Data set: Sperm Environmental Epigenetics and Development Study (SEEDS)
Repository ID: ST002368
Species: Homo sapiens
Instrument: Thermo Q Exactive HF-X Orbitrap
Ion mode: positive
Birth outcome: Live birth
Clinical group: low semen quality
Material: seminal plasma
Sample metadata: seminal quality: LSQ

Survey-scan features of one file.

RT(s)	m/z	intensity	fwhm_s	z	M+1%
343	522.0238	5.7e6	6	-	-
343	430.5665	4.1e6	6	3	78
343	141.1023	1.9e6	6	-	-
343	214.1186	1.8e6	6	-	-
344	304.2118	6.8e6	11	-	-
344	571.2879	1.7e6	11	-	-
346	517.4850	1.2e7	5	-	-
346	517.6854	8.7e6	5	-	-
346	646.6044	7.8e6	6	-	-
346	517.2844	7.8e6	5	-	-
346	646.8551	5.7e6	5	-	-
346	584.3148	2.1e6	12	-	-
346	444.2166	1.9e6	5	-	-
346	584.0645	1.5e6	14	-	-
346	246.2014	8.3e5	8	-	-
349	533.0407	5.2e6	5	-	-
349	197.0786	9.8e5	28	-	-
349	902.6501	9.0e5	16	-	-
351	197.1286	6.1e6	6	-	-
351	752.0420	2.2e6	13	-	-
351	751.8748	1.9e6	11	3	114
351	902.2497	1.7e6	13	-	-
351	902.0491	1.5e6	13	-	-
351	902.4502	1.4e6	14	-	-
351	752.3758	1.2e6	16	-	-
351	751.7078	9.7e5	11	-	-
351	90.9767	9.3e5	170	-	-
352	139.0731	1.7e7	22	-	-
352	140.0683	4.5e6	23	-	-
352	443.8826	2.9e6	6	-	-
354	305.1571	4.3e6	5	-	-
354	309.6967	4.1e6	8	-	-
354	444.5532	8.7e5	22	-	-
355	594.8091	1.4e7	5	-	-
355	132.9584	1.3e7	9	-	-
355	595.0599	9.5e6	5	-	-
355	476.2493	2.2e6	5	-	-
355	542.2744	1.6e6	5	-	-
359	166.9850	7.7e6	14	-	-
359	202.1515	8.5e5	8	-	-
359	628.5830	8.5e5	8	-	-
360	120.0809	7.1e6	14	-	-
362	155.0680	2.0e6	6	-	-
362	115.0755	1.2e6	8	-	-
363	139.0730	1.7e7	9	-	-
363	116.0707	4.7e6	36	-	-
363	195.0993	1.1e6	21	-	-
365	213.1097	1.4e6	12	-	-
366	285.1209	4.5e6	15	1	15
366	484.2444	3.5e6	6	-	-
366	136.0758	1.3e6	9	-	-
366	191.0680	1.1e6	18	-	-
369	558.0791	1.9e7	5	-	-
369	697.0966	1.4e7	5	-	-
369	587.0904	1.3e7	5	-	-
369	587.2908	1.1e7	5	-	-
369	697.3470	1.0e7	5	-	-
369	733.6114	8.4e6	5	-	-
369	586.8898	8.3e6	5	-	-
369	733.8621	7.6e6	5	-	-
371	565.4631	3.7e6	6	-	-
371	706.5775	2.9e6	6	-	-
371	706.3260	2.7e6	6	-	-
371	562.4698	2.7e6	6	-	-
371	581.2885	2.7e6	6	-	-
371	704.3400	9.8e5	6	-	-
372	260.2171	1.5e7	5	2	35
372	519.4273	3.0e6	5	-	-
372	289.1651	1.5e6	6	-	-
374	91.0391	6.8e6	137	-	-
374	486.0259	2.6e6	5	-	-
374	324.1781	8.2e5	9	-	-
375	134.1177	9.1e6	101	-	-
375	570.5252	2.9e6	6	2	48
375	570.2744	2.1e6	5	2	114
375	167.0680	1.1e6	8	-	-
377	689.5896	2.0e7	6	-	-
377	552.0737	1.4e7	5	-	-
377	297.1808	1.1e7	5	-	-
377	551.8734	8.9e6	9	-	-
377	193.0837	3.7e6	19	1	11
377	143.0340	8.3e5	39	-	-
378	261.2249	9.2e6	6	2	34
378	521.4431	1.7e6	5	-	-
380	770.8894	1.4e7	5	-	-
380	770.7223	1.3e7	5	3	99
380	134.9965	1.1e7	6	-	-
380	924.8665	9.0e6	5	-	-
380	925.0669	8.0e6	5	-	-
380	771.2236	6.8e6	6	-	-
380	924.6663	6.8e6	5	1	21
380	925.2675	5.0e6	5	-	-
380	770.5553	3.8e6	6	1	57
380	660.7630	3.2e6	5	-	-
380	660.9062	3.2e6	5	-	-
380	661.0495	3.1e6	6	-	-
380	925.4683	2.6e6	5	-	-
380	661.1926	2.4e6	5	-	-
380	560.9451	2.3e6	8	3	82
380	578.4188	1.6e6	6	-	-
